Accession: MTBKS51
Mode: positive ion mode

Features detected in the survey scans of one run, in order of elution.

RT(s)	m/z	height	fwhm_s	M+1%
811	396.345	4.7e1	5	-
811	380.321	3.0e1	9	-
812	158.963	4.8e1	12	-
812	434.367	3.4e1	7	-
813	440.353	5.3e1	12	-
813	403.226	3.0e1	8	-
814	410.357	7.4e1	15	-
814	572.424	4.1e1	5	-
814	223.989	7.3e1	12	-
814	498.386	4.2e1	4	-
814	571.457	3.1e1	6	-
815	424.373	6.5e1	7	-
815	115.966	4.3e1	46	-
816	422.369	4.9e1	7	-
816	570.447	5.5e1	26	-
817	452.398	3.5e1	3	-
818	424.381	4.9e1	2	-
818	526.416	6.7e1	7	-
819	130.010	3.3e1	8	-
820	141.986	7.0e1	13	-
820	570.455	6.3e1	8	-
820	440.360	6.1e1	4	-
820	614.481	5.9e1	5	-
820	154.971	4.8e1	6	-
820	436.387	4.7e1	6	-
820	571.465	3.2e1	5	-
820	174.963	3.0e1	5	-
820	790.565	6.6e1	15	52
820	149.955	3.9e1	16	-
821	484.377	7.2e1	34	-
821	366.315	4.5e1	19	-
821	498.387	3.7e1	4	-
822	186.979	7.8e1	14	-
822	424.377	6.7e1	3	-
822	422.370	3.9e1	10	-
822	182.964	9.1e1	5	-
822	512.403	5.2e1	5	-
822	452.400	4.2e1	3	-
822	243.883	4.0e1	6	-
822	156.995	3.1e1	4	-
823	440.353	6.2e1	8	-
823	142.993	3.9e1	21	-
823	243.888	3.6e1	8	-
823	747.550	4.4e1	7	-
823	448.387	4.2e1	8	-
823	394.342	3.6e1	17	-
824	703.518	4.8e1	4	-
824	241.884	3.1e1	6	-
826	454.373	5.0e1	6	-
827	396.339	4.9e1	14	-
827	536.502	3.1e1	14	-
827	144.986	3.4e1	23	-
827	835.596	3.3e1	13	-
827	492.429	3.1e1	5	-
828	482.398	6.6e1	8	-
828	426.406	4.1e1	10	-
828	380.329	3.6e1	5	-
828	424.379	6.9e1	7	-
828	556.431	4.3e1	22	-
829	512.409	4.7e1	9	-
829	464.411	4.3e1	4	-
829	542.419	3.2e1	4	-
830	143.963	7.6e1	53	-
830	834.595	5.3e1	38	-
830	450.406	4.6e1	5	-
830	154.970	4.4e1	7	-
830	448.379	3.8e1	7	-
830	550.530	3.1e1	8	-
830	572.438	6.0e1	7	-
830	466.422	3.9e1	5	-
830	462.400	3.6e1	17	-
831	790.571	7.4e1	21	-
831	747.547	3.9e1	4	-
831	564.527	3.7e1	3	-
831	421.351	3.7e1	23	-
831	548.511	3.0e1	10	-
831	498.394	4.6e1	4	-
831	672.517	3.1e1	4	-
832	616.469	4.1e1	5	-
832	466.427	3.7e1	6	-
832	149.957	3.5e1	14	-
832	562.522	3.1e1	7	-
833	366.324	4.9e1	3	-
833	527.422	4.2e1	5	-
833	508.470	3.1e1	10	-
833	141.985	6.3e1	18	-
833	450.397	5.9e1	4	-
833	615.476	4.9e1	8	-
833	703.517	4.7e1	8	41
833	659.500	4.5e1	5	-
833	600.462	3.2e1	9	-
834	412.388	3.9e1	15	-
834	703.531	5.9e1	5	-
834	564.540	3.2e1	2	-
834	446.370	3.0e1	13	-
835	526.430	8.6e1	5	-
835	158.966	4.5e1	15	-
835	791.563	4.0e1	5	-
835	760.559	3.5e1	13	-
835	141.959	4.8e1	17	-
835	411.366	3.0e1	4	-
836	394.341	3.9e1	8	-
836	335.278	3.8e1	10	-
837	747.555	5.5e1	10	-
837	366.315	4.3e1	13	-
837	427.383	4.1e1	10	-
837	424.371	7.2e1	6	-
838	746.541	1.0e2	22	-
838	659.501	5.6e1	15	-
838	284.908	3.9e1	9	-
838	716.536	3.8e1	23	-
838	512.410	4.7e1	9	-
838	149.952	4.2e1	3	-
838	145.957	3.5e1	31	-
838	480.444	3.1e1	5	-
839	476.414	4.2e1	6	-
839	540.429	3.7e1	4	-
839	154.972	3.6e1	15	-
839	443.329	3.6e1	11	-
839	566.543	3.1e1	3	-
839	424.377	8.6e1	6	-
839	448.385	4.8e1	4	-
839	465.392	3.6e1	5	-
839	142.993	3.6e1	18	-
839	550.521	3.6e1	6	-
839	379.310	3.0e1	4	-
840	506.450	3.7e1	3	-
840	538.525	3.6e1	8	-
840	529.429	3.3e1	6	-
841	485.388	3.1e1	3	-
841	702.520	1.1e2	37	47
841	615.468	5.6e1	5	-
841	562.523	4.1e1	4	-
841	522.490	3.4e1	7	-
842	396.336	5.7e1	4	-
842	141.989	4.9e1	4	-
842	474.406	4.2e1	6	-
843	510.490	4.1e1	6	-
843	437.388	3.3e1	4	-
843	158.002	3.2e1	13	-
844	528.411	8.7e1	9	-
844	422.364	5.4e1	6	-
844	141.961	5.1e1	5	-
844	498.389	4.7e1	5	-
844	540.440	4.1e1	5	-
844	747.553	3.8e1	11	-
844	572.446	5.8e1	4	-
845	438.386	1.2e2	25	-
845	186.980	8.4e1	12	-
845	484.384	8.0e1	6	-
845	165.989	3.6e1	8	-
845	504.448	3.2e1	15	-
845	556.441	4.4e1	5	-
845	602.549	3.1e1	12	-
846	542.436	4.4e1	10	-
846	522.494	4.4e1	5	-
846	672.513	4.3e1	13	-
846	380.325	3.2e1	6	-
846	707.488	3.1e1	3	-
846	223.989	8.8e1	39	-
846	468.406	7.2e1	5	-
846	552.538	3.9e1	10	-
846	502.425	3.6e1	6	-
846	791.566	3.3e1	4	-
847	396.344	5.1e1	5	-
847	556.429	4.6e1	3	-
847	658.496	1.2e2	50	-
847	436.385	7.0e1	32	-
847	460.392	3.9e1	3	-
847	592.568	3.5e1	12	-
848	424.380	9.6e1	9	-
848	410.354	8.0e1	14	-
848	448.385	5.6e1	24	-
848	564.535	4.4e1	13	-
848	526.423	1.3e2	65	44
848	482.400	1.1e2	20	-
848	487.370	4.4e1	10	-
848	366.321	4.4e1	6	-
848	584.468	4.2e1	7	-
848	486.395	3.1e1	8	-
849	496.414	7.8e1	4	-
849	512.412	5.7e1	5	-
849	422.369	5.3e1	7	-
849	483.395	4.2e1	6	-
849	443.333	4.2e1	5	-
849	492.448	4.0e1	9	-
849	454.438	3.9e1	3	-
849	145.960	3.0e1	10	-
849	421.350	4.6e1	22	-
849	149.023	3.5e1	8	-
849	616.459	3.2e1	3	-
849	834.586	3.2e1	12	-
849	463.402	3.2e1	11	-
850	142.994	3.9e1	17	-
850	564.527	3.8e1	4	-
850	542.423	3.7e1	3	-
850	241.887	3.4e1	22	-
850	398.371	3.2e1	10	-
850	531.378	3.2e1	8	-
850	791.579	3.1e1	12	-
850	141.982	7.4e1	5	-
850	439.396	5.5e1	23	-
850	284.912	3.6e1	9	-
851	570.449	1.4e2	58	-
851	615.470	6.9e1	6	-
851	662.217	5.4e1	4	-
851	100.013	3.4e1	26	-
851	658.503	1.3e2	4	-
851	396.335	4.8e1	10	43
851	550.516	4.8e1	14	-
851	520.476	4.6e1	7	-
851	510.483	4.4e1	4	-
851	443.327	4.2e1	5	-
852	356.388	4.8e1	3	-
852	394.344	3.7e1	6	-
852	154.972	3.7e1	5	-
852	460.392	3.5e1	3	-
852	672.499	3.4e1	7	-
852	614.473	1.4e2	31	-
852	661.211	1.0e2	12	-
852	562.515	4.3e1	5	-
852	504.443	3.9e1	2	-
852	628.487	3.4e1	3	-
852	546.483	3.2e1	4	-
853	482.407	1.0e2	3	-
853	440.419	6.0e1	6	-
853	662.226	4.7e1	4	-
853	335.276	3.9e1	8	-
853	445.317	3.5e1	9	-
853	597.458	3.1e1	15	-
853	454.427	5.8e1	7	-
853	356.382	5.4e1	5	-
853	678.246	5.2e1	12	-
853	600.460	4.6e1	5	-
853	427.386	4.1e1	4	-
853	556.434	4.1e1	5	-
853	554.554	3.3e1	10	-
853	449.384	3.3e1	4	-
853	509.392	3.2e1	3	-
854	410.356	8.5e1	15	-
854	615.481	5.9e1	16	-
854	659.498	5.3e1	4	-
854	451.403	4.4e1	14	-
854	522.488	4.3e1	3	-
854	496.436	8.5e1	3	-
854	528.405	6.7e1	4	-
854	584.467	4.7e1	5	-
854	510.488	4.3e1	4	-
854	479.432	3.5e1	6	-
855	659.507	5.2e1	7	-
855	506.461	4.5e1	14	-
855	549.502	3.0e1	6	-
855	571.456	6.7e1	35	-
855	537.510	3.6e1	8	-
855	594.577	3.4e1	4	-
856	464.418	8.9e1	13	-
856	412.389	4.6e1	10	-
856	540.442	4.2e1	3	-
856	462.401	6.5e1	24	-
856	465.401	6.5e1	3	-
856	512.418	5.1e1	5	-
856	158.969	3.3e1	5	-
857	143.965	7.4e1	5	-
857	141.961	4.4e1	10	-
857	423.344	3.9e1	5	-
857	484.381	8.5e1	15	-
857	532.473	4.5e1	13	-
857	145.956	3.8e1	6	-
858	614.480	1.2e2	3	-
858	512.407	5.1e1	16	-
858	460.391	4.2e1	3	-
858	144.986	4.0e1	6	-
858	516.446	3.8e1	4	-
858	450.402	9.7e1	27	-
858	454.366	5.2e1	9	-
858	534.494	4.9e1	4	54
858	468.372	3.2e1	7	-
859	522.494	5.7e1	9	-
859	580.559	4.5e1	3	-
859	716.531	3.7e1	21	-
860	462.407	7.3e1	4	-
860	536.500	5.1e1	6	-
860	437.391	3.6e1	4	-
860	584.472	4.8e1	5	-
860	451.403	4.2e1	4	-
860	411.346	3.5e1	4	-
861	600.450	3.3e1	5	-
861	702.523	8.8e1	15	-
861	440.352	6.6e1	18	-
861	443.331	4.2e1	6	-
861	588.536	3.6e1	11	-
861	156.992	3.3e1	13	-
862	510.484	6.0e1	3	-
862	504.447	5.4e1	7	-
862	474.401	5.4e1	23	-
862	620.590	3.9e1	7	-
862	408.358	7.2e1	50	-
862	439.402	5.4e1	8	-
862	534.485	5.4e1	5	-
862	594.586	3.8e1	5	-
863	141.984	6.9e1	4	-
863	498.394	6.0e1	12	46
863	548.509	5.9e1	15	-
863	592.563	4.7e1	18	59
863	590.551	4.5e1	27	-
863	377.322	4.4e1	25	-
863	554.551	3.4e1	6	-
863	544.480	3.1e1	5	-
863	527.433	5.2e1	4	-
863	546.494	4.3e1	9	-
863	380.328	4.0e1	13	-
864	396.342	5.5e1	10	-
864	394.341	3.9e1	9	-
864	716.527	3.4e1	6	-
864	519.454	3.3e1	4	-
864	504.443	6.8e1	5	52
864	746.545	6.2e1	32	-
864	366.320	5.3e1	30	-
864	144.986	3.7e1	7	-
865	421.349	5.7e1	12	-
865	468.364	4.7e1	4	-
865	463.399	4.5e1	10	-
865	460.382	3.5e1	3	-
865	335.278	4.9e1	12	-
865	566.558	4.1e1	6	-
865	519.460	3.1e1	7	-
866	556.433	4.8e1	4	-
866	514.429	4.2e1	7	-
866	145.955	3.4e1	9	-
866	529.420	3.2e1	4	-
866	449.387	3.1e1	7	-
866	534.494	5.7e1	6	-
866	367.184	3.1e1	4	-
867	572.452	7.5e1	3	-
867	538.520	6.0e1	18	-
867	552.542	4.8e1	6	-
867	158.963	3.5e1	9	-
868	498.395	7.4e1	13	-
868	507.459	3.9e1	8	-
868	475.400	3.5e1	6	-
868	747.548	3.3e1	16	-
868	760.561	3.2e1	11	-
868	503.426	3.0e1	5	-
868	141.962	5.5e1	4	-
868	428.420	5.5e1	8	-
868	434.370	4.3e1	5	-
868	540.545	3.9e1	16	-
869	548.505	7.0e1	8	-
869	477.415	4.8e1	7	-
869	425.381	4.7e1	20	-
869	606.582	4.4e1	8	-
869	485.382	3.8e1	25	-
869	437.376	3.8e1	5	-
869	486.400	3.7e1	8	-
869	484.478	3.6e1	9	-
869	377.318	3.5e1	7	-
869	426.404	7.7e1	11	-
869	588.522	4.9e1	4	48
869	470.455	4.0e1	5	-
869	379.302	3.7e1	28	-
869	489.413	3.5e1	4	-
869	401.284	3.3e1	7	-
869	420.351	3.2e1	28	-
869	551.527	3.2e1	5	-
869	472.381	3.2e1	6	-
870	524.503	7.0e1	14	-
870	394.349	4.3e1	3	-
870	529.428	3.9e1	4	-
870	537.512	3.5e1	9	-
870	538.527	7.1e1	3	-
870	453.410	6.2e1	3	-
870	243.886	6.0e1	32	-
870	441.419	4.7e1	19	-
870	602.545	4.4e1	6	53
870	495.456	3.6e1	6	-
870	558.495	3.1e1	5	-
871	614.478	1.2e2	18	-
871	571.463	6.7e1	5	-
871	590.556	5.6e1	8	-
871	527.421	3.9e1	7	-
871	509.491	3.3e1	5	-
871	568.574	3.2e1	5	-
871	149.956	3.1e1	4	-
871	534.487	6.1e1	5	-
871	451.392	4.7e1	3	-
871	284.911	4.4e1	12	-
871	530.450	4.3e1	2	-
871	434.363	4.0e1	6	-
871	620.599	3.7e1	8	-
872	520.481	6.3e1	5	-
872	659.497	4.1e1	15	-
872	579.547	3.6e1	2	-
872	517.449	3.2e1	11	-
872	512.409	6.5e1	10	-
872	335.272	4.7e1	5	-
872	475.392	3.3e1	3	-
873	566.552	6.2e1	7	-
873	556.451	5.6e1	5	-
873	486.410	4.3e1	4	-
873	525.511	3.3e1	7	-
